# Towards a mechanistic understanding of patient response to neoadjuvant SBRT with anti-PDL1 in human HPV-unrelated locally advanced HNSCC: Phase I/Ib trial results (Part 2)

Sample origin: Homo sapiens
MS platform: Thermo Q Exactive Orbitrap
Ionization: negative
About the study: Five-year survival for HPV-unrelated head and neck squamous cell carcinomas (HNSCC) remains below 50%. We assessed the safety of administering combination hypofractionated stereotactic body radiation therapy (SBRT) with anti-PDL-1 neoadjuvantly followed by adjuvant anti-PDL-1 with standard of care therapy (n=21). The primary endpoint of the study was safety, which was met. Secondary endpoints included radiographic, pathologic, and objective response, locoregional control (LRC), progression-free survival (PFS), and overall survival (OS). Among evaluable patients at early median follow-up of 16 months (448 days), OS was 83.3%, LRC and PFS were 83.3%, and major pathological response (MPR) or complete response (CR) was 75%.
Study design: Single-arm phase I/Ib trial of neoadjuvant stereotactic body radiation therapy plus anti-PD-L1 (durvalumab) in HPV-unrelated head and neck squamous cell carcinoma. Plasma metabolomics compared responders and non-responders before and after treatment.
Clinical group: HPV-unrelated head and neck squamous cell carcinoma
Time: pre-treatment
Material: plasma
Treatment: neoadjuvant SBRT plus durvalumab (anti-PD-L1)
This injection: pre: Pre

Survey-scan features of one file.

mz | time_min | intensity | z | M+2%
146.960 | 0.15 | 2.6e5 | 1 | -
174.955 | 0.50 | 5.3e5 | - | -
347.003 | 0.55 | 8.5e6 | - | -
348.000 | 0.55 | 8.0e6 | - | -
172.997 | 0.55 | 3.8e6 | 1 | 6
348.997 | 0.55 | 2.9e6 | 1 | 16
173.496 | 0.55 | 1.6e6 | 1 | -
173.995 | 0.55 | 1.5e6 | 2 | -
639.094 | 0.55 | 1.1e6 | - | -
640.092 | 0.55 | 9.7e5 | 1 | 16
313.065 | 0.55 | 5.7e5 | - | -
258.016 | 0.55 | 5.3e5 | - | -
677.040 | 0.55 | 4.6e5 | - | -
678.039 | 0.55 | 4.0e5 | 1 | 15
391.008 | 0.55 | 3.3e5 | 1 | -
344.005 | 0.55 | 2.7e5 | - | -
302.005 | 0.55 | 2.3e5 | - | -
88.038 | 0.55 | 1.9e5 | - | -
158.105 | 0.57 | 4.5e5 | - | -
621.121 | 0.57 | 5.0e6 | 1 | 5
913.211 | 0.57 | 1.1e6 | 1 | 12
951.159 | 0.57 | 9.7e5 | 1 | 16
273.073 | 0.57 | 8.7e5 | 1 | -
291.083 | 0.58 | 4.2e8 | 1 | 2
164.010 | 0.58 | 2.5e8 | 2 | -
145.037 | 0.58 | 5.4e7 | 1 | -
123.042 | 0.58 | 1.8e7 | 1 | -
389.051 | 0.58 | 1.1e7 | 1 | 4
330.034 | 0.58 | 5.9e6 | 1 | -
166.007 | 0.58 | 5.7e6 | 2 | -
145.538 | 0.58 | 5.6e6 | - | -
284.033 | 0.58 | 5.4e6 | - | -
261.073 | 0.58 | 5.1e6 | 1 | 1
583.174 | 0.58 | 4.3e6 | 1 | 7
143.081 | 0.58 | 4.0e6 | 1 | -
187.071 | 0.58 | 2.9e6 | 1 | -
123.543 | 0.58 | 1.8e6 | - | -
201.087 | 0.58 | 1.7e6 | 1 | -
174.040 | 0.58 | 1.6e6 | - | -
165.008 | 0.58 | 1.5e6 | 2 | -
605.143 | 0.58 | 1.5e6 | 1 | 13
247.093 | 0.58 | 1.4e6 | - | -
164.509 | 0.58 | 1.3e6 | - | -
272.065 | 0.58 | 1.3e6 | - | -
289.068 | 0.58 | 1.2e6 | - | -
114.055 | 0.58 | 1.1e6 | 1 | -
101.047 | 0.58 | 1.1e6 | - | -
157.097 | 0.58 | 1.1e6 | - | -
86.023 | 0.58 | 1.0e6 | 1 | -
158.105 | 0.58 | 9.2e5 | - | -
190.035 | 0.58 | 8.6e5 | - | -
168.005 | 0.58 | 7.3e5 | - | -
268.055 | 0.58 | 7.0e5 | - | -
405.027 | 0.58 | 6.3e5 | - | -
88.039 | 0.58 | 6.1e5 | - | -
116.034 | 0.58 | 6.0e5 | - | -
158.045 | 0.58 | 5.8e5 | - | -
351.997 | 0.58 | 5.2e5 | - | -
202.095 | 0.58 | 4.8e5 | - | -
159.113 | 0.58 | 4.4e5 | - | -
935.181 | 0.58 | 4.4e5 | - | -
186.979 | 0.58 | 4.2e5 | - | -
353.010 | 0.58 | 3.8e5 | - | -
100.039 | 0.58 | 3.5e5 | - | -
228.990 | 0.58 | 3.2e5 | - | -
240.042 | 0.58 | 2.7e5 | - | -
245.077 | 0.58 | 2.5e5 | - | -
305.098 | 0.58 | 2.5e5 | - | -
353.995 | 0.58 | 2.4e5 | - | -
203.103 | 0.58 | 2.2e5 | - | -
387.035 | 0.58 | 2.1e5 | - | -
260.011 | 0.58 | 2.1e5 | - | -
897.234 | 0.58 | 1.9e5 | - | -
156.022 | 0.58 | 2.1e7 | 2 | -
96.959 | 0.58 | 1.2e7 | - | -
157.020 | 0.58 | 3.1e6 | 2 | -
315.050 | 0.58 | 2.6e6 | - | -
98.954 | 0.58 | 5.5e5 | - | -
315.057 | 0.58 | 3.5e5 | - | -
283.025 | 0.58 | 1.9e5 | - | -
256.014 | 0.59 | 1.9e5 | - | -
329.532 | 0.60 | 1.3e6 | - | -
285.036 | 0.60 | 4.3e5 | - | -
257.021 | 0.60 | 3.3e5 | - | -
212.958 | 0.60 | 2.4e5 | - | -
269.009 | 0.60 | 2.2e5 | - | -
356.992 | 0.60 | 2.2e5 | - | -
272.033 | 0.60 | 2.0e5 | - | -
411.020 | 0.60 | 1.9e5 | - | -
329.030 | 0.60 | 6.0e7 | - | -
191.019 | 0.60 | 3.0e7 | 1 | 1
313.053 | 0.60 | 2.2e7 | 1 | -
233.077 | 0.60 | 4.3e6 | 1 | -
659.068 | 0.60 | 2.9e6 | 1 | 6
643.090 | 0.60 | 1.5e6 | 1 | 20
494.049 | 0.60 | 1.2e6 | 2 | -
333.023 | 0.60 | 1.1e6 | 1 | -
112.936 | 0.60 | 1.1e6 | - | -
111.007 | 0.60 | 8.8e5 | - | -
486.060 | 0.60 | 8.5e5 | 2 | -
238.833 | 0.60 | 7.4e5 | - | -
352.997 | 0.60 | 7.3e5 | - | -
426.996 | 0.60 | 6.2e5 | - | -
184.985 | 0.60 | 6.2e5 | - | -
86.023 | 0.60 | 6.0e5 | - | -
331.026 | 0.60 | 5.5e5 | 1 | -
165.514 | 0.60 | 5.1e5 | - | -
563.115 | 0.60 | 3.9e5 | - | -
254.993 | 0.60 | 3.7e5 | - | -
256.001 | 0.60 | 3.4e5 | - | -
316.053 | 0.60 | 3.4e5 | - | -
183.516 | 0.60 | 3.3e5 | - | -
354.993 | 0.60 | 3.3e5 | - | -
477.075 | 0.60 | 2.8e5 | - | -
627.112 | 0.60 | 2.2e5 | - | -
115.002 | 0.60 | 2.1e5 | - | -
505.988 | 0.60 | 2.1e5 | - | -
651.079 | 0.60 | 2.1e5 | - | -
175.994 | 0.60 | 2.0e5 | - | -
327.015 | 0.60 | 2.0e5 | - | -
171.076 | 0.60 | 2.0e5 | - | -
215.067 | 0.61 | 6.3e6 | 1 | 1
719.096 | 0.61 | 4.2e5 | - | -
757.044 | 0.61 | 5.1e5 | - | -
543.037 | 0.61 | 2.4e5 | - | -
741.067 | 0.61 | 2.4e5 | - | -
427.007 | 0.62 | 3.9e6 | 1 | -
389.060 | 0.62 | 2.0e6 | 1 | -
411.030 | 0.62 | 1.3e6 | 1 | 15
173.008 | 0.62 | 1.1e6 | - | -
524.984 | 0.62 | 7.7e5 | - | -
136.890 | 0.62 | 7.2e5 | - | -
129.018 | 0.62 | 6.5e5 | - | -
378.018 | 0.62 | 6.4e5 | - | -
476.083 | 0.62 | 3.4e5 | - | -
85.028 | 0.62 | 2.7e5 | - | -
135.893 | 0.62 | 2.7e5 | - | -
146.045 | 0.62 | 1.4e7 | 1 | 1
132.029 | 0.62 | 4.1e6 | 1 | -
194.946 | 0.62 | 3.2e6 | - | -
134.893 | 0.62 | 2.4e6 | - | -
176.935 | 0.62 | 2.2e6 | - | -
133.013 | 0.62 | 2.2e6 | - | -
145.013 | 0.62 | 8.2e5 | - | -
193.034 | 0.62 | 7.4e5 | - | -
146.865 | 0.62 | 7.3e5 | - | -
144.868 | 0.62 | 6.9e5 | - | -
196.842 | 0.62 | 5.6e5 | - | -
203.067 | 0.62 | 4.6e5 | - | -
147.029 | 0.62 | 4.1e5 | - | -
198.839 | 0.62 | 3.9e5 | - | -
259.022 | 0.62 | 3.4e5 | - | -
274.105 | 0.62 | 3.4e5 | - | -
136.050 | 0.62 | 2.7e5 | - | -
444.980 | 0.62 | 2.7e5 | - | -
247.039 | 0.62 | 2.3e5 | - | -
96.968 | 0.63 | 7.0e7 | - | -
132.945 | 0.63 | 1.4e7 | - | -
78.957 | 0.63 | 1.1e7 | - | -
134.942 | 0.63 | 4.9e6 | - | -
135.029 | 0.63 | 3.5e6 | 1 | 2
195.050 | 0.63 | 3.0e6 | - | -
191.055 | 0.63 | 2.5e6 | - | -
179.055 | 0.63 | 2.5e6 | - | -
296.038 | 0.63 | 1.9e6 | - | -
117.018 | 0.63 | 1.7e6 | - | -
216.928 | 0.63 | 1.6e6 | - | -
351.012 | 0.63 | 1.4e6 | 1 | -
165.039 | 0.63 | 1.3e6 | - | -
313.065 | 0.63 | 1.1e6 | - | -
239.016 | 0.63 | 1.0e6 | - | -
175.071 | 0.63 | 1.0e6 | - | -
105.018 | 0.63 | 9.8e5 | - | -
149.044 | 0.63 | 9.6e5 | - | -
142.972 | 0.63 | 7.4e5 | - | -
190.892 | 0.63 | 7.3e5 | - | -
140.975 | 0.63 | 6.4e5 | - | -
426.022 | 0.63 | 6.1e5 | - | -
199.969 | 0.63 | 5.9e5 | - | -
98.972 | 0.63 | 5.6e5 | - | -
70.945 | 0.63 | 5.4e5 | - | -
448.989 | 0.63 | 5.4e5 | - | -
192.889 | 0.63 | 5.2e5 | - | -
72.942 | 0.63 | 4.7e5 | - | -
112.039 | 0.63 | 4.7e5 | - | -
87.971 | 0.63 | 4.0e5 | - | -
187.041 | 0.63 | 3.6e5 | - | -
353.059 | 0.63 | 2.8e5 | - | -
308.098 | 0.63 | 2.4e5 | - | -
368.985 | 0.63 | 2.4e5 | - | -
72.992 | 0.63 | 2.2e5 | - | -
190.017 | 0.63 | 2.1e5 | - | -
256.990 | 0.63 | 2.0e5 | - | -
102.055 | 0.63 | 2.0e5 | - | -
154.927 | 0.63 | 6.2e6 | - | -
288.778 | 0.63 | 3.2e6 | - | -
212.886 | 0.63 | 2.7e6 | - | -
156.924 | 0.63 | 2.0e6 | - | -
214.883 | 0.63 | 1.6e6 | - | -
290.775 | 0.63 | 1.0e6 | - | -
130.888 | 0.63 | 9.0e5 | - | -
128.891 | 0.63 | 7.8e5 | - | -
136.916 | 0.63 | 5.1e5 | - | -
204.004 | 0.63 | 5.0e5 | - | -
162.841 | 0.63 | 3.9e5 | - | -
164.839 | 0.63 | 2.9e5 | - | -
335.047 | 0.63 | 2.2e5 | - | -
250.860 | 0.63 | 2.2e5 | - | -
248.863 | 0.63 | 2.2e5 | - | -
92.926 | 0.64 | 4.9e7 | - | -
94.924 | 0.64 | 3.4e7 | - | -
268.801 | 0.64 | 1.2e7 | - | -
343.995 | 0.64 | 8.2e6 | 1 | -
270.798 | 0.64 | 7.6e6 | - | -
266.804 | 0.64 | 7.4e6 | - | -
152.882 | 0.64 | 5.4e6 | - | -
150.885 | 0.64 | 5.3e6 | - | -
210.842 | 0.64 | 3.4e6 | - | -
326.759 | 0.64 | 2.9e6 | - | -
208.845 | 0.64 | 2.6e6 | - | -
328.756 | 0.64 | 2.3e6 | - | -
272.795 | 0.64 | 2.2e6 | - | -
154.880 | 0.64 | 1.6e6 | - | -
212.839 | 0.64 | 1.6e6 | - | -
234.868 | 0.64 | 6.9e5 | - | -
328.804 | 0.64 | 5.8e5 | - | -
236.865 | 0.64 | 4.5e5 | - | -
294.824 | 0.64 | 3.8e5 | - | -
292.827 | 0.64 | 3.4e5 | - | -
187.876 | 0.64 | 1.9e5 | - | -
108.901 | 0.64 | 1.4e6 | - | -
78.917 | 0.64 | 1.4e6 | - | -
204.941 | 0.64 | 1.1e6 | - | -
110.898 | 0.64 | 8.0e5 | - | -
341.999 | 0.64 | 5.5e5 | - | -
185.993 | 0.64 | 4.8e5 | - | -
89.023 | 0.65 | 2.2e8 | 1 | 1
201.037 | 0.65 | 4.1e7 | - | -
146.982 | 0.65 | 2.7e7 | 1 | 32
116.971 | 0.65 | 1.2e7 | 1 | 35
157.011 | 0.65 | 8.0e6 | 1 | -
102.955 | 0.65 | 6.8e6 | - | -
128.034 | 0.65 | 3.8e6 | 1 | -
199.022 | 0.65 | 2.9e6 | - | -
104.952 | 0.65 | 2.1e6 | - | -
80.915 | 0.65 | 1.4e6 | - | -
203.020 | 0.65 | 7.6e5 | - | -
310.989 | 0.65 | 7.4e5 | - | -
257.075 | 0.65 | 6.1e5 | - | -
296.973 | 0.65 | 5.5e5 | - | -
256.934 | 0.65 | 5.4e5 | - | -
316.889 | 0.65 | 5.4e5 | - | -
228.985 | 0.65 | 4.9e5 | - | -
242.918 | 0.65 | 4.9e5 | - | -
283.041 | 0.65 | 4.7e5 | - | -
300.877 | 0.65 | 4.7e5 | - | -
131.045 | 0.65 | 3.6e5 | - | -
162.956 | 0.65 | 3.4e5 | - | -
181.965 | 0.65 | 3.3e5 | - | -
174.930 | 0.65 | 3.2e5 | - | -
161.993 | 0.65 | 2.7e5 | - | -
160.914 | 0.65 | 2.6e5 | - | -
205.017 | 0.65 | 2.2e5 | - | -
87.007 | 0.65 | 2.3e7 | 1 | -
171.026 | 0.65 | 1.2e7 | 1 | -
215.032 | 0.65 | 7.6e6 | 1 | 32
145.061 | 0.65 | 4.9e6 | 1 | -
124.006 | 0.65 | 4.0e6 | - | -
269.088 | 0.65 | 3.4e6 | 1 | -
169.011 | 0.65 | 1.6e6 | - | -
335.034 | 0.65 | 1.3e6 | - | -
280.978 | 0.65 | 1.2e6 | - | -
253.030 | 0.65 | 1.2e6 | - | -
362.982 | 0.65 | 9.8e5 | - | -
144.966 | 0.65 | 9.4e5 | - | -
321.018 | 0.65 | 8.5e5 | - | -
348.966 | 0.65 | 8.5e5 | - | -
198.975 | 0.65 | 7.7e5 | - | -
200.053 | 0.65 | 7.6e5 | - | -
417.037 | 0.65 | 6.5e5 | - | -
104.034 | 0.65 | 6.2e5 | - | -
338.937 | 0.65 | 6.0e5 | - | -
403.021 | 0.65 | 5.7e5 | - | -
444.985 | 0.65 | 5.0e5 | - | -
324.921 | 0.65 | 4.8e5 | - | -
145.998 | 0.65 | 4.7e5 | - | -
392.992 | 0.65 | 4.5e5 | - | -
186.037 | 0.65 | 4.4e5 | - | -
184.959 | 0.65 | 4.3e5 | - | -
98.023 | 0.65 | 4.2e5 | - | -
183.015 | 0.65 | 4.1e5 | - | -
160.997 | 0.65 | 3.9e5 | - | -
282.958 | 0.65 | 3.8e5 | - | -
282.975 | 0.65 | 3.5e5 | - | -
252.947 | 0.65 | 3.3e5 | - | -
164.956 | 0.65 | 3.3e5 | - | -
364.978 | 0.65 | 3.2e5 | - | -
267.072 | 0.65 | 2.8e5 | - | -
307.002 | 0.65 | 2.5e5 | - | -
279.034 | 0.65 | 2.5e5 | - | -
176.009 | 0.65 | 2.5e5 | - | -
158.006 | 0.65 | 2.5e5 | - | -
389.005 | 0.65 | 2.3e5 | - | -
364.961 | 0.65 | 2.3e5 | - | -
210.038 | 0.65 | 2.0e5 | - | -
167.020 | 0.66 | 3.1e7 | 1 | -
103.039 | 0.66 | 7.4e6 | 1 | -
179.055 | 0.66 | 6.4e6 | 1 | -
305.023 | 0.66 | 4.0e6 | 1 | -
223.019 | 0.66 | 3.3e6 | - | -
217.048 | 0.66 | 2.4e6 | - | -
88.039 | 0.66 | 2.0e6 | - | -
271.103 | 0.66 | 1.3e6 | 1 | -
225.061 | 0.66 | 1.2e6 | - | -
101.023 | 0.66 | 1.1e6 | - | -
119.034 | 0.66 | 1.0e6 | - | -
185.042 | 0.66 | 1.0e6 | - | -
161.044 | 0.66 | 9.7e5 | - | -
118.050 | 0.66 | 9.4e5 | - | -
170.042 | 0.66 | 8.8e5 | - | -
239.077 | 0.66 | 8.3e5 | - | -
71.012 | 0.66 | 8.1e5 | - | -
227.064 | 0.66 | 8.0e5 | - | -
219.045 | 0.66 | 7.8e5 | - | -
154.995 | 0.66 | 7.6e5 | - | -
143.034 | 0.66 | 6.6e5 | - | -
156.027 | 0.66 | 6.3e5 | - | -
74.023 | 0.66 | 5.9e5 | - | -
249.024 | 0.66 | 5.8e5 | - | -
430.969 | 0.66 | 5.2e5 | - | -
127.050 | 0.66 | 5.0e5 | - | -
213.049 | 0.66 | 4.8e5 | - | -
168.017 | 0.66 | 4.6e5 | - | -
131.081 | 0.66 | 4.1e5 | - | -
115.050 | 0.66 | 3.7e5 | - | -
334.950 | 0.66 | 3.4e5 | - | -
131.034 | 0.66 | 3.2e5 | - | -
174.087 | 0.66 | 2.9e5 | - | -
499.040 | 0.66 | 2.9e5 | - | -
166.012 | 0.66 | 2.8e5 | - | -
378.956 | 0.66 | 2.7e5 | - | -
177.039 | 0.66 | 2.7e5 | - | -
235.008 | 0.66 | 2.6e5 | - | -
485.023 | 0.66 | 2.6e5 | - | -
333.018 | 0.66 | 2.4e5 | - | -
350.963 | 0.66 | 2.4e5 | - | -
364.940 | 0.66 | 2.3e5 | - | -
512.972 | 0.66 | 2.3e5 | - | -
416.954 | 0.66 | 2.1e5 | - | -
224.978 | 0.66 | 2.1e5 | - | -
260.975 | 0.66 | 2.0e5 | - | -
460.959 | 0.66 | 2.0e5 | - | -
526.988 | 0.66 | 1.9e5 | - | -
181.071 | 0.66 | 1.4e7 | 1 | 1
387.026 | 0.66 | 2.4e6 | 1 | -
154.061 | 0.66 | 1.2e6 | - | -
469.029 | 0.66 | 1.0e6 | 1 | -
113.023 | 0.66 | 8.3e5 | - | -
227.077 | 0.66 | 4.8e5 | - | -
551.032 | 0.66 | 4.3e5 | - | -
374.014 | 0.66 | 2.7e5 | - | -
241.092 | 0.66 | 2.6e5 | - | -
321.080 | 0.66 | 2.6e5 | - | -
102.055 | 0.66 | 2.2e5 | - | -
285.989 | 0.66 | 2.2e5 | - | -
114.055 | 0.68 | 4.6e6 | 1 | -
196.058 | 0.68 | 1.4e6 | - | -
182.042 | 0.68 | 6.8e5 | - | -
165.004 | 0.68 | 2.3e5 | - | -
326.088 | 0.68 | 1.2e7 | - | -
130.086 | 0.68 | 1.1e7 | 1 | -
129.054 | 0.68 | 6.8e6 | 1 | -
197.031 | 0.68 | 6.3e6 | 1 | 4
180.066 | 0.68 | 4.6e6 | - | -
117.054 | 0.68 | 4.1e6 | 1 | -
198.074 | 0.68 | 3.4e6 | 1 | -
115.039 | 0.68 | 2.3e6 | - | -
112.050 | 0.68 | 2.0e6 | - | -
212.090 | 0.68 | 1.9e6 | 1 | -
348.070 | 0.68 | 1.6e6 | - | -
223.082 | 0.68 | 1.5e6 | 1 | -
212.002 | 0.68 | 1.2e6 | - | -
184.058 | 0.68 | 1.2e6 | - | -
231.016 | 0.68 | 1.1e6 | - | -
172.990 | 0.68 | 1.1e6 | 1 | -
178.050 | 0.68 | 8.4e5 | - | -
312.823 | 0.68 | 8.1e5 | - | -
209.066 | 0.68 | 7.4e5 | - | -
260.023 | 0.68 | 7.4e5 | - | -
163.060 | 0.68 | 7.0e5 | - | -
224.061 | 0.68 | 6.6e5 | - | -
243.062 | 0.68 | 6.4e5 | - | -
121.028 | 0.68 | 6.3e5 | - | -
232.008 | 0.68 | 6.3e5 | - | -
148.043 | 0.68 | 5.4e5 | - | -
280.078 | 0.68 | 5.2e5 | - | -
356.099 | 0.68 | 5.1e5 | - | -
188.985 | 0.68 | 4.8e5 | - | -
362.081 | 0.68 | 4.6e5 | - | -
262.070 | 0.68 | 4.2e5 | - | -
